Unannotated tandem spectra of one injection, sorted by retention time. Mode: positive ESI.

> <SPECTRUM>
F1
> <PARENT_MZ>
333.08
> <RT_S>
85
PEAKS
178.0335 = 4%;
179.8312 = 7%;
185.9379 = 11%;
187.8215 = 11%;
211.9454 = 34%;
221.8250 = 4%;
226.9068 = 4%;
228.0200 = 6%;
229.8868 = 60%;
231.1084 = 10%;
243.0311 = 4%;
253.7455 = 10%;
254.9290 = 6%;
255.8599 = 19%;
264.8607 = 26%;
265.8674 = 11%;
271.0339 = 6%;
273.8518 = 100%;
286.8494 = 6%;
299.8006 = 70%;
300.7401 = 18%;
303.0056 = 51%;
303.8981 = 18%;
317.8281 = 82%;
318.8593 = 9%
//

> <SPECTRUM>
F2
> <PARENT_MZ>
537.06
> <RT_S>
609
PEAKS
178.8485 = 14%;
197.9057 = 5%;
222.8810 = 15%;
252.0827 = 7%;
285.8242 = 4%;
325.9705 = 4%;
400.7663 = 4%;
446.1559 = 3%;
517.6721 = 4%;
519.0156 = 100%;
520.0288 = 8%
//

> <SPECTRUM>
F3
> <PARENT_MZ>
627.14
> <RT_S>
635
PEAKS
392.8577 = 11%;
435.8439 = 59%;
479.8853 = 100%;
543.9608 = 50%
//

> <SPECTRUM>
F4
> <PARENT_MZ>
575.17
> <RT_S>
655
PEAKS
418.0001 = 54%;
419.0099 = 8%;
461.9257 = 100%;
462.9295 = 23%;
491.9903 = 32%;
493.0538 = 6%
//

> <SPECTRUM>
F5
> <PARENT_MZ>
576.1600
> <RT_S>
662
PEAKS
417.8829 = 46%;
418.9617 = 29%;
461.9376 = 100%;
462.8627 = 29%;
463.8629 = 13%;
491.9973 = 38%;
493.1489 = 13%;
494.2841 = 3%;
529.1202 = 3%
//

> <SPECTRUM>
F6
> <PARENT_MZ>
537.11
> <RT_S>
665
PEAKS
364.6847 = 7%;
436.1184 = 6%;
447.9200 = 7%;
464.9692 = 5%;
466.1835 = 10%;
501.1902 = 8%;
509.0078 = 14%;
518.0210 = 12%;
519.0173 = 100%;
520.0507 = 19%
//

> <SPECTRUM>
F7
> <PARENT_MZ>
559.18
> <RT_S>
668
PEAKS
430.0577 = 4%;
431.0331 = 4%;
444.1454 = 6%;
457.9031 = 4%;
471.1948 = 7%;
474.0438 = 3%;
476.0764 = 11%;
477.2704 = 6%;
487.0764 = 32%;
488.0035 = 44%;
489.0280 = 3%;
497.0708 = 3%;
512.8702 = 9%;
515.1284 = 100%;
516.1873 = 36%;
531.1616 = 78%;
532.0020 = 25%;
541.1213 = 20%
//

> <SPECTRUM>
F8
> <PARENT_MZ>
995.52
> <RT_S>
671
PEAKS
319.8297 = 6%;
353.0299 = 5%;
396.9416 = 8%;
552.1759 = 33%;
553.1727 = 34%;
570.1600 = 21%;
571.3109 = 16%;
579.9525 = 5%;
582.0079 = 13%;
599.1958 = 73%;
682.1895 = 21%;
710.1606 = 12%;
725.2751 = 6%;
728.2067 = 12%;
810.1246 = 12%;
844.1887 = 6%;
861.1396 = 16%;
865.4557 = 19%;
866.3182 = 63%;
882.2198 = 12%;
883.2036 = 8%;
894.2007 = 12%;
902.0479 = 6%;
910.2886 = 5%;
923.3558 = 11%;
932.6744 = 5%;
933.5132 = 9%;
946.2698 = 18%;
951.0084 = 19%;
960.4221 = 5%;
963.3893 = 8%;
964.2711 = 10%;
967.2881 = 60%;
976.7231 = 12%;
977.3719 = 100%;
978.3044 = 67%
//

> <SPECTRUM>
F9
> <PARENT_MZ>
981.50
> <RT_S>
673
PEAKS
428.0391 = 8%;
445.7026 = 9%;
481.1564 = 11%;
538.2461 = 9%;
539.0984 = 34%;
554.2316 = 9%;
556.0471 = 12%;
561.9705 = 9%;
571.1927 = 22%;
599.1467 = 100%;
600.0321 = 20%;
649.1924 = 9%;
694.3369 = 9%;
696.2495 = 22%;
702.0420 = 8%;
847.2587 = 13%;
851.4818 = 23%;
852.3414 = 11%;
853.4611 = 13%;
883.5042 = 29%;
893.0073 = 10%;
909.1626 = 23%;
910.2827 = 10%;
919.4302 = 14%;
920.4059 = 15%;
932.1144 = 16%;
935.4225 = 8%;
936.4286 = 11%;
939.6798 = 10%;
946.4531 = 9%;
949.9821 = 9%;
953.3662 = 74%;
954.3939 = 42%;
963.2808 = 53%;
964.2336 = 57%;
965.2332 = 44%
//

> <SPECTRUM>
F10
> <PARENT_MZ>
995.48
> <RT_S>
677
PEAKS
382.2019 = 10%;
434.1664 = 9%;
445.9061 = 7%;
453.2076 = 11%;
461.0643 = 9%;
469.1631 = 9%;
470.2517 = 8%;
552.3074 = 33%;
553.1628 = 47%;
570.0815 = 26%;
571.0796 = 8%;
581.9838 = 9%;
599.2063 = 95%;
619.9514 = 9%;
672.2346 = 9%;
700.3275 = 8%;
710.0923 = 11%;
783.2422 = 15%;
810.5129 = 7%;
811.2500 = 7%;
844.0735 = 16%;
861.1321 = 12%;
865.2880 = 15%;
866.2483 = 68%;
883.4181 = 14%;
894.4871 = 8%;
923.3168 = 10%;
932.1613 = 12%;
933.3370 = 50%;
946.3931 = 25%;
950.2212 = 15%;
951.3577 = 14%;
967.3594 = 100%;
976.3536 = 7%;
977.3253 = 84%;
978.3518 = 67%
//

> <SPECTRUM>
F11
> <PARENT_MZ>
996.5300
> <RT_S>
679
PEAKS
364.2010 = 15%;
487.1608 = 6%;
511.3279 = 8%;
524.8444 = 14%;
526.9888 = 34%;
552.3398 = 14%;
599.0410 = 19%;
599.9131 = 9%;
609.3535 = 10%;
638.2141 = 14%;
683.2876 = 10%;
689.1360 = 9%;
711.1316 = 21%;
726.3833 = 10%;
729.1210 = 17%;
765.2679 = 44%;
766.3341 = 7%;
783.5699 = 19%;
785.0635 = 6%;
802.4960 = 15%;
808.0107 = 11%;
839.0571 = 9%;
845.0972 = 19%;
862.1656 = 26%;
865.6089 = 8%;
866.3972 = 7%;
867.2422 = 15%;
895.3920 = 19%;
911.3248 = 4%;
930.0223 = 11%;
934.2294 = 29%;
951.3270 = 10%;
952.4617 = 22%;
968.2886 = 100%;
978.4972 = 31%;
979.5082 = 21%
//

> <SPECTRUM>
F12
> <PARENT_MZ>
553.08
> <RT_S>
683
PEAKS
423.9979 = 41%;
425.1556 = 4%;
480.1992 = 10%;
480.9457 = 18%;
507.0046 = 31%;
517.0569 = 5%;
524.9939 = 100%;
535.0278 = 81%
//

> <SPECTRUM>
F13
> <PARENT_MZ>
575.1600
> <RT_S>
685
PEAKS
378.8281 = 3%;
390.7932 = 6%;
417.9404 = 28%;
419.0679 = 4%;
461.8546 = 71%;
462.9111 = 22%;
492.0820 = 14%;
516.2485 = 16%;
517.1504 = 7%;
531.0571 = 100%;
532.0820 = 24%;
547.2192 = 6%;
557.0684 = 55%;
557.9797 = 8%
//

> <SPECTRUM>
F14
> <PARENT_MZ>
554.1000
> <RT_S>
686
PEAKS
421.8391 = 5%;
423.8100 = 10%;
451.7526 = 5%;
452.9597 = 7%;
480.9978 = 16%;
482.0374 = 8%;
483.3289 = 6%;
506.9798 = 17%;
508.1024 = 11%;
525.0691 = 100%;
526.0251 = 11%;
535.0732 = 77%;
535.8389 = 29%
//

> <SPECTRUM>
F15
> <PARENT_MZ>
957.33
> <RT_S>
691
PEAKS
726.3965 = 22%;
727.4268 = 4%;
744.3716 = 22%;
745.3632 = 5%;
939.3311 = 100%;
940.2649 = 20%
//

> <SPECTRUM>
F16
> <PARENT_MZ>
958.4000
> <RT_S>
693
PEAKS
726.3899 = 16%;
727.3535 = 6%;
744.3533 = 24%;
745.3613 = 8%;
939.3783 = 100%;
940.3429 = 33%
//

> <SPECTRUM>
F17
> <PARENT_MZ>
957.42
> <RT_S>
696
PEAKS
726.2971 = 18%;
744.2792 = 22%;
745.2842 = 4%;
939.2650 = 100%;
940.2865 = 4%
//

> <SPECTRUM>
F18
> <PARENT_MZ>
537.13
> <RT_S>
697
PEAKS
407.9412 = 18%;
447.8458 = 3%;
464.8814 = 5%;
466.0141 = 6%;
490.9423 = 21%;
492.9917 = 4%;
509.0875 = 7%;
518.0620 = 7%;
519.0087 = 100%
//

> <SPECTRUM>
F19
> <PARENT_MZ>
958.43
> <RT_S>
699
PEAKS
726.2817 = 10%;
727.3406 = 8%;
744.3462 = 29%;
745.2598 = 6%;
939.2844 = 100%;
940.2924 = 44%
//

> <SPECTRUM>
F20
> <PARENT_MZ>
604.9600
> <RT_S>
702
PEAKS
475.7777 = 19%;
503.9711 = 5%;
533.0847 = 4%;
536.2314 = 8%;
541.9983 = 15%;
543.1323 = 6%;
559.0317 = 7%;
576.8862 = 9%;
586.8740 = 100%
//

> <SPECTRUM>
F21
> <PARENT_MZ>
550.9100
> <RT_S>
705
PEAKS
414.4083 = 4%;
421.9207 = 10%;
468.0876 = 3%;
488.9124 = 3%;
505.2159 = 15%;
522.4163 = 6%;
523.0540 = 65%;
533.0400 = 100%
//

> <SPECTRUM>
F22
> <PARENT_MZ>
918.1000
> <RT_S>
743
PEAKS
346.9482 = 8%;
359.8298 = 8%;
369.6682 = 44%;
403.1674 = 23%;
486.7105 = 24%;
528.9043 = 8%;
598.2598 = 23%;
628.7770 = 7%;
634.1414 = 4%;
639.9438 = 29%;
672.1421 = 18%;
691.9463 = 18%;
710.4812 = 9%;
714.8027 = 39%;
733.0935 = 100%;
741.4171 = 31%;
801.2822 = 12%;
900.5988 = 23%
//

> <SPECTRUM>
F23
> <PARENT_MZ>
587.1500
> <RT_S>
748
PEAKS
472.0109 = 95%;
484.7355 = 6%;
487.5659 = 5%;
515.9531 = 100%;
528.8562 = 6%;
543.0466 = 68%;
559.0039 = 4%
//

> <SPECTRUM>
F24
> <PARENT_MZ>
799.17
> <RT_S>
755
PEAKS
410.9271 = 15%;
591.0156 = 3%;
599.0176 = 23%;
690.9420 = 3%;
698.9480 = 100%
//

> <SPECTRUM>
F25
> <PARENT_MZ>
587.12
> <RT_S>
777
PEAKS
375.8867 = 6%;
419.9807 = 18%;
467.9310 = 7%;
475.9861 = 32%;
483.9662 = 3%;
501.9631 = 9%;
521.0901 = 8%;
521.9523 = 10%;
539.0298 = 100%;
541.9573 = 9%;
542.9211 = 10%;
558.9326 = 16%;
568.9985 = 82%
//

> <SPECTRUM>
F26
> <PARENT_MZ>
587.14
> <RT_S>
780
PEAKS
375.8678 = 8%;
419.9271 = 19%;
467.9192 = 8%;
475.9605 = 27%;
484.0258 = 5%;
501.9332 = 6%;
521.0736 = 9%;
521.9532 = 6%;
539.0310 = 100%;
541.9028 = 7%;
542.8809 = 9%;
558.9517 = 10%;
569.0229 = 67%
//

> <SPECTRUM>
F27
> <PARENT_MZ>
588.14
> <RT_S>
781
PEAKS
375.8868 = 6%;
376.9871 = 3%;
419.9243 = 10%;
420.9030 = 10%;
467.9408 = 4%;
468.7942 = 7%;
475.8784 = 12%;
476.9476 = 23%;
485.0784 = 4%;
501.9010 = 6%;
503.0014 = 8%;
522.0479 = 10%;
522.9674 = 8%;
539.0930 = 39%;
540.0500 = 100%;
542.9656 = 10%;
543.9856 = 10%;
559.0800 = 8%;
559.9407 = 12%;
569.0229 = 24%;
570.0247 = 68%
//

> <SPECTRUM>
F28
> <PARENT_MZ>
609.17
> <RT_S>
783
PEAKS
524.0129 = 13%;
547.8494 = 4%;
549.9116 = 12%;
551.0133 = 3%;
551.8533 = 20%;
561.0352 = 9%;
563.0044 = 3%;
565.0134 = 13%;
580.9698 = 100%;
581.9690 = 13%
//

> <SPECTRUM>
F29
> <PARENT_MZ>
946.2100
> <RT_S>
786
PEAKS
344.0073 = 3%;
369.8607 = 45%;
441.7418 = 4%;
459.8470 = 9%;
486.8441 = 31%;
529.0636 = 13%;
532.8640 = 6%;
556.7915 = 27%;
650.0793 = 8%;
715.1394 = 54%;
719.9098 = 27%;
728.2642 = 6%;
733.0667 = 100%;
783.0397 = 6%;
829.0645 = 30%;
830.1476 = 3%;
846.9578 = 23%;
918.0162 = 3%;
928.0461 = 10%
//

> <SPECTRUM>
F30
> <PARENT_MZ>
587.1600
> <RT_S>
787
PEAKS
419.8233 = 7%;
467.9361 = 9%;
475.9335 = 24%;
484.0240 = 5%;
501.9270 = 8%;
521.0090 = 7%;
522.0020 = 5%;
527.0172 = 3%;
539.0269 = 100%;
542.0735 = 9%;
543.0352 = 6%;
558.8735 = 8%;
569.0369 = 66%
//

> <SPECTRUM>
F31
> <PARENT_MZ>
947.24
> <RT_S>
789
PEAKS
369.9254 = 41%;
457.3257 = 6%;
459.9139 = 8%;
460.9121 = 7%;
468.8887 = 6%;
481.5793 = 11%;
486.8979 = 43%;
511.0878 = 5%;
528.9963 = 11%;
532.9119 = 12%;
556.3052 = 12%;
557.0121 = 23%;
557.8481 = 6%;
615.9622 = 9%;
617.0474 = 6%;
621.2183 = 6%;
649.9182 = 36%;
668.0116 = 19%;
669.0840 = 11%;
685.9125 = 8%;
697.2120 = 6%;
715.1196 = 34%;
716.1929 = 19%;
720.0076 = 22%;
720.8237 = 7%;
733.1372 = 100%;
734.1177 = 34%;
767.4424 = 12%;
811.6868 = 5%;
829.0966 = 31%;
829.9644 = 30%;
831.6211 = 6%;
846.9462 = 49%;
847.8851 = 9%;
869.8195 = 10%;
928.2306 = 21%
//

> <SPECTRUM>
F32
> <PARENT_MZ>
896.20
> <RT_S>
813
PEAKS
356.8344 = 5%;
364.1486 = 9%;
369.8992 = 29%;
409.2196 = 9%;
486.6659 = 7%;
529.1470 = 15%;
556.5071 = 8%;
600.0686 = 17%;
660.0684 = 3%;
665.2017 = 18%;
669.9303 = 13%;
683.0571 = 100%;
688.1415 = 7%;
779.9470 = 9%;
780.8947 = 5%;
832.9709 = 6%;
877.9148 = 11%
//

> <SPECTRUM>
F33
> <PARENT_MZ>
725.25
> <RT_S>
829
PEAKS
406.8710 = 4%;
492.0739 = 10%;
518.0298 = 4%;
520.0190 = 7%;
550.0741 = 18%;
568.0747 = 80%;
594.0044 = 29%;
611.3647 = 4%;
612.0090 = 100%;
613.0659 = 6%;
707.0970 = 54%
//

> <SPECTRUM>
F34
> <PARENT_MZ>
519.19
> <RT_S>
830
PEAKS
198.0792 = 12%;
223.0626 = 4%;
239.9834 = 4%;
250.9439 = 4%;
252.0951 = 4%;
252.7649 = 8%;
262.0394 = 6%;
269.0179 = 4%;
275.7500 = 7%;
318.8426 = 7%;
333.3846 = 4%;
364.7969 = 32%;
404.8996 = 100%;
405.9879 = 15%;
409.0175 = 7%;
419.4357 = 5%;
429.9645 = 4%;
432.4675 = 6%;
433.9483 = 27%;
434.9549 = 22%;
435.9308 = 16%;
447.6800 = 18%;
461.0068 = 5%;
474.0093 = 12%;
475.0231 = 19%;
476.1460 = 4%;
477.0041 = 4%;
490.1992 = 16%;
490.9974 = 44%;
492.1855 = 18%;
501.0746 = 76%;
502.0854 = 11%
//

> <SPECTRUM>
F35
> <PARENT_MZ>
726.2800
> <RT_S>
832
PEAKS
363.0410 = 3%;
491.9587 = 5%;
520.0618 = 11%;
550.0325 = 12%;
551.0427 = 9%;
568.0829 = 63%;
569.0933 = 28%;
594.0211 = 21%;
594.9832 = 6%;
612.0591 = 100%;
613.0165 = 48%;
707.1279 = 56%;
708.1741 = 23%;
724.5186 = 5%
//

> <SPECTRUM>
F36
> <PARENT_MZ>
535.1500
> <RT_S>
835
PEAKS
224.9255 = 3%;
268.9274 = 7%;
405.9820 = 4%;
423.9747 = 18%;
431.9295 = 3%;
449.9348 = 32%;
461.1198 = 6%;
490.0850 = 5%;
490.9959 = 8%;
500.9472 = 4%;
507.0681 = 8%;
517.0717 = 100%;
518.1168 = 8%
//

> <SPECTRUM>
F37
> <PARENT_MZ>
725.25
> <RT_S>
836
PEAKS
407.1279 = 5%;
491.9426 = 5%;
520.0627 = 3%;
532.7791 = 5%;
550.1169 = 19%;
567.9814 = 79%;
569.0653 = 13%;
586.0938 = 3%;
593.8336 = 19%;
594.9709 = 5%;
612.0444 = 100%;
612.9907 = 18%;
666.3175 = 3%;
707.0657 = 44%;
708.0015 = 13%;
725.2423 = 6%
//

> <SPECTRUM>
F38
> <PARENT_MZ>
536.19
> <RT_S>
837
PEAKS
224.9418 = 3%;
268.9466 = 6%;
405.9262 = 4%;
421.9642 = 3%;
424.0212 = 16%;
425.0352 = 4%;
449.9514 = 32%;
450.9760 = 8%;
461.1533 = 4%;
490.0109 = 5%;
491.0009 = 9%;
501.1036 = 5%;
507.0569 = 8%;
508.0590 = 4%;
517.1121 = 100%;
518.1343 = 32%
//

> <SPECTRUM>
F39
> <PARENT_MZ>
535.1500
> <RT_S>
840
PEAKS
224.9018 = 3%;
268.9105 = 9%;
422.0150 = 3%;
424.0198 = 18%;
449.9557 = 29%;
461.0799 = 4%;
490.0251 = 6%;
491.0610 = 7%;
501.0319 = 4%;
507.0264 = 9%;
517.0718 = 100%;
518.0842 = 9%
//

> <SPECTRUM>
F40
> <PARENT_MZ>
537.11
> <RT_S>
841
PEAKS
269.0677 = 5%;
407.0176 = 4%;
424.0199 = 5%;
425.0305 = 11%;
426.0612 = 6%;
449.9979 = 7%;
450.9603 = 24%;
451.9698 = 11%;
462.0753 = 5%;
465.1371 = 3%;
491.0881 = 7%;
492.0000 = 10%;
493.1739 = 4%;
502.0472 = 3%;
508.0477 = 10%;
509.0222 = 5%;
518.1277 = 100%;
519.1333 = 42%
//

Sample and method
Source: Microcystis aeruginosa
Instrument: LCQ Classic
Title: Microcystis aeruginosa
